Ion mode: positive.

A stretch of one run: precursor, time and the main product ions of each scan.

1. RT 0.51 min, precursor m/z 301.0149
strong (>30%): 221.0594 186.0913
medium (5-30%): 185.0810 222.0609 301.0105 223.0547 263.0662
weak (<5%): 187.0908 215.0498 267.0942 299.1153 233.0587 299.1482 211.1044 221.2488 143.9514 110.0717 123.0552 124.0380 124.1200 158.0615 284.1803 285.1467 152.0878 142.0533 191.0228 202.1073 193.1579

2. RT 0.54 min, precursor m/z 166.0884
strong (>30%): 120.0799 166.0855
medium (5-30%): 131.0486 103.0611
weak (<5%): 121.0779 138.0593 105.0145 82.0653 136.0462 149.1071

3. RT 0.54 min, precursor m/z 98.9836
strong (>30%): 98.9846
weak (<5%): 80.9750 83.0864

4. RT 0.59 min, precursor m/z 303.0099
strong (>30%): 221.0585 185.0806 223.0530
medium (5-30%): 186.0896 222.0608 303.0093 301.0159 158.0872 284.1134 145.0492 204.0284 189.0379 130.0587 170.0743 199.0997 154.0182 154.0587 238.0100 142.0538 143.0586
weak (<5%): 107.0529 86.0832 203.0941 255.0809 183.0990 250.9157 217.1559 101.0633

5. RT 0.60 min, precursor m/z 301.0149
strong (>30%): 221.0573 185.0820
medium (5-30%): 186.0878 223.0593 301.0143 222.0687 187.0928 157.0820
weak (<5%): 253.1082 184.1433 269.0631 155.0777 265.1170 167.0695 128.0688 202.1134 213.1105 256.1263 207.0432 99.0413 124.1203 108.0758 131.0604 181.0780 190.0681 206.0282 85.0289 90.0515

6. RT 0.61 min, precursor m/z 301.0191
strong (>30%): 221.0589 186.0881 223.0591
medium (5-30%): 185.0825 219.0402 222.0611 184.0697 169.0624 204.0292 182.0753 209.0409 145.1003
weak (<5%): 137.0612 108.0719 180.1134 191.0374 195.0264 175.0558 130.9527 211.0987 249.1891 129.0477 170.0988 229.1161 123.1090 241.0622 299.1090 163.0086

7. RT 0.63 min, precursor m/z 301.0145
strong (>30%): 221.0583 186.0884
medium (5-30%): 301.0143 185.0850 222.0591 167.0709 223.0605 219.0379 187.0925 170.0747 299.1254
weak (<5%): 142.9449 204.0264 145.0572 236.0141 253.1152 162.0784 227.9906 230.9868 145.0982 195.0708 152.0733 186.0561 255.0258 108.0627 111.0457 153.0527 236.9443

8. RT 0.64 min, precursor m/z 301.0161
strong (>30%): 221.0590 186.0905
medium (5-30%): 185.0819 301.0156 223.0540
weak (<5%): 219.0439 147.0495 206.0264 107.0580 183.1059 268.1052 184.0709 191.1052 222.0624 248.9371 209.0235 246.0771 100.0747 172.0234 284.1136 223.1706 253.0117 299.1284 157.0938 82.0670 111.0351 190.9988 284.2674

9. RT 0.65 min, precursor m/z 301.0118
strong (>30%): 221.0578 186.0895
medium (5-30%): 301.0161 223.0573 185.0818 222.0606
weak (<5%): 204.0332 187.0937 299.1500 107.0719 219.0779 162.0794 86.0990 168.0592 215.0588 132.0711

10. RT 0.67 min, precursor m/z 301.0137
strong (>30%): 221.0585 186.0909
medium (5-30%): 185.0822 301.0151 223.0528 222.0659 187.0956
weak (<5%): 219.0468 108.0683 157.0789 169.0679 205.0759 204.0332 141.1033 211.0638 119.0635 206.0155 232.0601 247.0570 170.0593 199.1175 242.0013 185.0441 211.0063 261.0569 203.0450 227.1080 168.0325

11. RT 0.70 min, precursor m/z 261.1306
strong (>30%): 261.1269
medium (5-30%): 179.0701 217.9970 167.0667 207.1027 244.0896 166.0574 242.8546 195.0185 98.0630 111.0445 245.1139 133.1063 224.0688 165.0217 136.9367 186.0768 172.9445 113.0557 217.0879
weak (<5%): 216.1103

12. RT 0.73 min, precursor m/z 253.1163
strong (>30%): 253.1188 235.1099
medium (5-30%): 235.0766 89.0580 236.1003 121.0378 195.9706 234.9042 186.0559 229.0031 211.0448 149.1033 154.0239 95.0469 175.0367 138.0906 190.9629 132.0794 216.9726 127.0558 174.0781 119.0590 140.0540 208.1835 131.0557 161.0280
weak (<5%): 113.9615 167.9933

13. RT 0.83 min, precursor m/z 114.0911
strong (>30%): 114.0908
medium (5-30%): 97.0630

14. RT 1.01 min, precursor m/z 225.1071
strong (>30%): 225.1083
medium (5-30%): 114.0887 136.0670 174.1458 202.9737 123.0144 105.0726 102.9531 137.0905 179.0833 209.1548 210.8929 172.9512 117.0362 203.0436 133.0857 111.0806 136.9327 165.0465 208.1405 160.0446
weak (<5%): 111.0379 143.0621

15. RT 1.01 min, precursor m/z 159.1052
strong (>30%): 141.0912 97.0639
medium (5-30%): 81.0724 139.0428 141.0524 99.0835 134.9859 78.9976 128.9508 142.0954 124.0845 131.9748 140.0374 112.0839 146.9642 106.9857

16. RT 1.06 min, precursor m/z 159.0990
strong (>30%): 141.0909
medium (5-30%): 97.0638 123.0811 117.0428 159.0987 156.0504 95.0872 99.0448 125.0006 109.0622 112.0736 118.9579
weak (<5%): 142.0899 113.0952 138.0079 99.0811 115.0474 81.0713

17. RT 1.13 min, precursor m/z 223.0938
strong (>30%): 223.0961
medium (5-30%): 111.0453 167.1059 140.0757 169.0621 183.1232 207.0623 213.0751 207.0430 97.1021 120.0752 149.0613 206.0813 91.0538 177.0619 178.0545 107.0838 180.9781 200.9427
weak (<5%): 121.0651

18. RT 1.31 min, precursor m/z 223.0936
strong (>30%): 223.0954
weak (<5%): 83.0929 162.0889 181.0959 147.0434 136.9903 139.0755 166.1278 179.1005 181.0450 207.1345 205.0849

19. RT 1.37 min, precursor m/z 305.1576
strong (>30%): 305.1610 137.0589
medium (5-30%): 245.0806 138.0579 100.0405 191.0688 303.1756 273.1013 249.0618 285.1086 108.0528 200.9942 144.1014 76.0409 227.1223 299.9252 137.0159 138.9977 171.8702 207.0287 286.0637 286.1197 139.0340 118.9347 198.0708 223.0583 303.1400
weak (<5%): 255.0939

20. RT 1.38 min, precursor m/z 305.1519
strong (>30%): 137.0589 305.1561
medium (5-30%): 163.0799 169.0682 220.0586 158.9931 198.9865 107.0672 245.1054 151.0748 236.0953 245.1675 166.9838 209.0657 257.0436 263.0289 84.0465 167.0741 221.0529 212.0273 284.0365 255.0139 264.1197 249.1224 253.1492 271.0811 303.0840 152.0615

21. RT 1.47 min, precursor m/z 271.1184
strong (>30%): 271.1174
medium (5-30%): 104.0782 147.0828 172.8983 197.0601 139.0760 191.0585 176.1146 184.0692 139.0388 228.1178 233.1254 128.9884 169.0655 245.0067 179.0554 195.0039 224.0521 231.0882 243.0160 151.0399 242.9737 176.0514 212.0835
weak (<5%): 234.1190 208.0523 249.0277

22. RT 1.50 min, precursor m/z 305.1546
strong (>30%): 305.1586 137.0594
medium (5-30%): 167.0728 138.0658 205.0773 181.0656 244.1241 222.0835 217.1191 233.1167 242.0952 155.0728 249.0198
weak (<5%): 227.0815 122.0359 241.0876 287.1549 274.1173 136.0644 187.0707 123.0450 223.0899 247.0444 123.0821 152.9478 161.0986 219.9645 303.1554

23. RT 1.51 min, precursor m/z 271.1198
strong (>30%): 271.1171
medium (5-30%): 227.0616 137.0613 80.0503 211.0888 220.1440 169.0644 184.0734 219.0586 156.1098 211.0747 252.0845 181.0755 190.0017 199.0809 207.1111 226.0722 185.1026 213.0690 237.0637
weak (<5%): 219.0237 228.1121 210.1503 212.0705 217.0709 251.0496 261.0780

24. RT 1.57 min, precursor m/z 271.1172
strong (>30%): 271.1195
medium (5-30%): 169.0650 125.0615 155.0752 156.0957 184.0743 228.1241 106.9432 229.0415 255.1350 81.0718 149.0603 158.1159 157.0652 170.9917 226.0345 109.0302 181.0661 228.1080 186.0860 215.9795 228.0832 269.1367 129.0703 165.0625 169.0410 213.0793 108.0172

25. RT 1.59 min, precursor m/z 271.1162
strong (>30%): 228.1147 107.0484 212.0727
medium (5-30%): 186.0906 154.9508 185.0593 233.0102 244.0885 249.0490 119.0479 215.0272 136.0865 157.0225 159.0827 225.0404 169.0486 177.0550 184.0656 207.1427 94.0688 168.0795 134.0544 156.0960 122.0987 234.9866 256.0580 219.0829 221.1057

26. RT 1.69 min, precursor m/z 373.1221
strong (>30%): 373.1247
medium (5-30%): 185.9903 142.9516 204.0313 251.0925 273.9370 240.9986 358.0070 347.6946 339.0102 133.0982 261.0233 156.1399 349.0222 339.9988 232.9227 233.0727 242.9441 355.1417
weak (<5%): 179.0678 185.0709 354.2003 139.9833 145.0403 197.0750 221.1325 235.0441 289.0416

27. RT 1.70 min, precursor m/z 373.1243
strong (>30%): 373.1271
medium (5-30%): 349.0050 251.0590 348.0028 229.1510 157.0665 340.0313 225.1206 353.1107 168.0712 185.0538 315.0172 339.1771 187.0921 251.0904 311.1858 205.0864 371.2513 162.0331 359.3920
weak (<5%): 190.0939 234.0683 353.9577 357.2033 123.0293 183.1156 298.0656 371.1014

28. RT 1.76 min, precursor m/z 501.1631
strong (>30%): 137.0623 343.1173 177.0021 494.1076 190.1667 457.0703 177.1111 191.0128 498.2196 317.0848 445.0260 155.0081 430.1852 268.1191 344.1333 196.0631 299.1034 297.0700 283.1561 287.0930 335.0216 403.1218 84.0380 240.0941 255.1330 280.0746 300.0571 491.1505

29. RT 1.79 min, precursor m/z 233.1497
strong (>30%): 233.1486
medium (5-30%): 211.0523 154.1213 83.0869 172.1349 190.9572 85.0479 160.9966 192.9995 148.9824 110.9775 209.0568 226.0119 81.0325 125.0593 176.9714 180.1034 111.9788 128.9777 181.0876 203.0614 95.0831 221.0278 98.9827 192.0243 200.0610 169.0482

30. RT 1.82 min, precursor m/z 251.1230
strong (>30%): 251.1254
medium (5-30%): 188.0446 197.1140 205.0628 222.0754 146.8973 125.0585 233.0777 186.0830 145.0659 228.0558
weak (<5%): 150.0536 99.0442 134.0592 191.0781 237.0260 113.9756 232.9413

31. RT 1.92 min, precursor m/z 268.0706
strong (>30%): 209.1122 239.0885 127.0407 259.0696 154.1260 100.0464 203.0690 173.1015 219.0205 98.9746 257.0348 136.1214 253.1042 146.0607 155.1447 251.1450 251.0619 186.1132 211.9786 100.0086 166.0681 205.0162 249.1273 261.0659 149.0539 222.0580 137.0542
medium (5-30%): 163.0369

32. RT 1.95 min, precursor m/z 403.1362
strong (>30%): 403.1381
medium (5-30%): 209.0837 345.0570 319.1322 209.0604 244.9933 162.0744 257.0347 175.8681 237.0107 319.0013 167.0705 211.0969 301.0645 353.1041 197.1115 223.0331 157.0525 324.0246 339.6681 139.0842 179.0877 196.0034 255.0139 294.1080 371.0752 226.0374 374.1908

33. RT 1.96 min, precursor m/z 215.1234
strong (>30%): 215.1247
medium (5-30%): 198.1474 173.0581 196.1042 193.0036 86.0591 207.0646 100.9918 155.1042 144.0547 168.0730 166.0715 139.0754 137.1295
weak (<5%): 148.0134 186.1071 100.0763 179.1039 197.1156 198.1188 149.0928 181.0819 183.0280 201.0754 185.0452

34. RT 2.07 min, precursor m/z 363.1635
strong (>30%): 363.1616
medium (5-30%): 305.1563
weak (<5%): 240.0962 309.1056 234.1053 355.1321 181.0673 199.0596 204.1792 209.0847 107.0721 165.0374 222.0819 171.0303 306.1656 353.6666 135.1187 344.2175 355.0523 234.0768 256.0796 308.2003 194.9633 211.1406 109.0640 172.9513 277.1108 319.1032

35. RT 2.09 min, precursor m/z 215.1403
strong (>30%): 215.1367 155.1055
medium (5-30%): 149.0202 102.0563 163.1240 133.1018 135.0820 169.0513 99.0418 109.1039 197.0074 133.0047 161.0742 177.0050 195.1027 93.0704 178.9949 85.0409 170.1103 174.1539 161.1331 153.0588 179.0574
weak (<5%): 183.0084

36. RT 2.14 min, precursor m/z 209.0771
strong (>30%): 209.0780
medium (5-30%): 149.0620 139.1185 168.0513 99.0457 192.1599 105.0299
weak (<5%): 98.0764 161.1284 109.1005 175.0268 192.0741 163.1499 110.0313 191.1061 138.0894 176.0717 193.0737

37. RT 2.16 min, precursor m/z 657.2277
strong (>30%): 271.0319 156.0105
medium (5-30%): 272.0305 403.1308 268.0952 193.1174 359.1295 398.1936 121.0665 135.0788 307.1026 422.5137 321.1913 500.1248 539.0002 158.0035 501.1053 602.0754 389.1227 426.1354 207.1314 323.0931 197.1154 335.2191 385.1498 406.0933 454.2777 457.0518

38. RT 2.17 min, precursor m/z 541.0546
strong (>30%): 271.0315 156.0095 283.1507
medium (5-30%): 269.1349 539.1804 281.1351 273.0264 272.0412 108.0422 267.1526 157.0063 285.1821 406.1707 211.0194 165.1279 167.0689 292.0604 95.0878 279.1243 249.0734 313.0376 259.0752 269.0992 304.0437 311.1127 316.0859 512.9790 143.0714

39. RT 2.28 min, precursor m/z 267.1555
strong (>30%): 267.1586
medium (5-30%): 265.1417 249.1125 265.1122 250.1135 109.0652 165.0445 193.0848 231.1362 240.1174 142.1160 125.0979 165.0844 219.1379 106.0711 151.0749 173.1279 178.0897 240.1460
weak (<5%): 209.1203 225.0621 231.1063 239.0097 190.9659 219.1032 166.0965 234.0747 193.1070

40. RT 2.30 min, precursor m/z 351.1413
strong (>30%): 351.1411
medium (5-30%): 349.1607 204.1960 143.0441 85.0657 181.0470 186.0874 263.1051 293.1502 192.1025 329.1147 342.1101 130.0500 168.0674 241.0654 297.1689 123.0445 168.0258 240.1380 314.0987
weak (<5%): 167.0671 271.0606 201.9522 258.1417 342.1871 349.1285 165.0434 317.1717

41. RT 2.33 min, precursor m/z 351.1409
strong (>30%): 351.1389
medium (5-30%): 307.1532 222.0769
weak (<5%): 349.1570 221.1327 348.1747 251.0844 249.1527 308.0978 85.1037 239.0934 279.1041 152.0830 157.0059 196.0309 136.0800 145.1013 149.0574 193.0649 207.0651 332.0818 121.0639 124.9912 333.2047 349.1996 133.1006 190.0605 275.0444

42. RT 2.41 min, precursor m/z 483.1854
strong (>30%): 483.1839
medium (5-30%): 137.0594 315.1237 297.1105
weak (<5%): 285.1094 265.0946 271.1180 222.0712 316.1226 306.9998 309.1118 250.0663 271.0912 480.1734 151.0738 225.0849 481.1700 298.1349 253.0522 199.0167 267.1585 138.0662 191.0506 237.0887 452.1846 252.1318 351.1486 385.1514

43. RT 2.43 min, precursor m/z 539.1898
strong (>30%): 539.1900 175.0355
medium (5-30%): 267.1517 271.1246 296.1248 163.0739 299.1470 193.0867 267.1798 254.0878 304.1237 345.1354 463.1520 231.0539 182.0586 255.1202 402.1557 454.6717 251.1240 323.1313 270.1346 310.0947 377.0798 316.1247 147.0517 208.0978 181.0474 180.0400

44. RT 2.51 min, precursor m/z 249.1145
strong (>30%): 249.1138
medium (5-30%): 187.0777 174.0645 159.0849 175.0691 115.0518 133.1013 217.0817 145.0184 176.0778 144.0471 233.0808 205.0928 157.0553 158.0724 201.0466 235.0792 164.0842 167.0931 129.0715 204.1368 173.0862 146.0719 181.0339 219.1029 221.1193
weak (<5%): 98.9772 161.0546

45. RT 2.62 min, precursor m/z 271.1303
strong (>30%): 271.1320
medium (5-30%): 253.0902 205.0883 174.1243 161.1304 251.0712 139.0525 147.1191 175.0717 149.0970 210.0536 161.0690 189.0404 227.1107 142.0911 187.0862 209.0910 152.0609 197.0816 207.0887 219.1204 249.1186 261.1150 181.0645 83.0519 149.0530 154.0207 211.0768

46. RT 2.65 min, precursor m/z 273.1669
strong (>30%): 273.1674
medium (5-30%): 271.1290
weak (<5%): 265.8235 182.0642 195.1755 261.0594 203.0475 231.0680 243.0689 128.0619 239.1227 264.1289 214.0941 243.9412 255.1061 172.9224 158.0767 240.1244 107.9523 131.1065 212.1665 225.0476 113.0966 230.1556 237.0277 164.1196 211.9951 213.1056

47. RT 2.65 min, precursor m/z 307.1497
strong (>30%): 307.1513
medium (5-30%): 163.1233 221.0900 305.1351 249.1035 290.1576 133.0291 137.0688 149.0571 155.0334 203.0330 229.0658 305.1604 250.1065 259.0906 288.1561
weak (<5%): 97.0273 100.9901 219.1057 229.1065 234.1946 111.0813 119.0775 124.0400 287.1899 203.1756 269.2148 292.1525

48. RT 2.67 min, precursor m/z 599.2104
strong (>30%): 599.2090 205.0487
medium (5-30%): 417.1557 223.1018 167.0668 339.1821 123.0407 349.1874 371.1268 199.0736 267.1464 455.0955 596.2779 299.0916 158.0976 281.1368 505.1458 295.1658 315.1323 394.1414 189.0566 212.0647 263.0669 420.6899 438.0878 451.2024 152.0639 337.1674

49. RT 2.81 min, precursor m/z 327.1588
strong (>30%): 137.0588 163.0738 327.1607 325.1993
medium (5-30%): 131.0489 325.1632 133.0661 295.1386 122.0363 151.0754 301.1328 291.1021 233.0764 164.0818 140.0398 145.0708 291.1909 189.0890 257.1015 181.0502 174.0793 191.1034 302.1732 166.1306 185.0826 190.0691 282.0884 233.1185

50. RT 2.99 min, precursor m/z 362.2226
strong (>30%): 89.0597 133.0850 177.1140 155.1002 199.1250
medium (5-30%): 124.0810 102.0673 167.0685 178.1200 80.0536 221.1381 134.0909 142.0884 171.1269 289.1841 265.1627 292.2016 175.0971 309.1902 359.6742 113.0573 164.1057 276.1635 317.1384 325.1951 173.0933 327.1780 355.1427

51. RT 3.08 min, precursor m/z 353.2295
strong (>30%): 353.2281 351.1780
medium (5-30%): 351.2172 335.2237 285.0261 200.0618 107.0458 182.0467 156.0096
weak (<5%): 277.9971 206.0811 183.0912 108.0495 325.1738 258.1085 284.9581 340.0884 173.1023 171.1093 184.0489 350.0663 265.0770 237.1431 260.1301 307.1921 316.1493 319.2014 175.1458
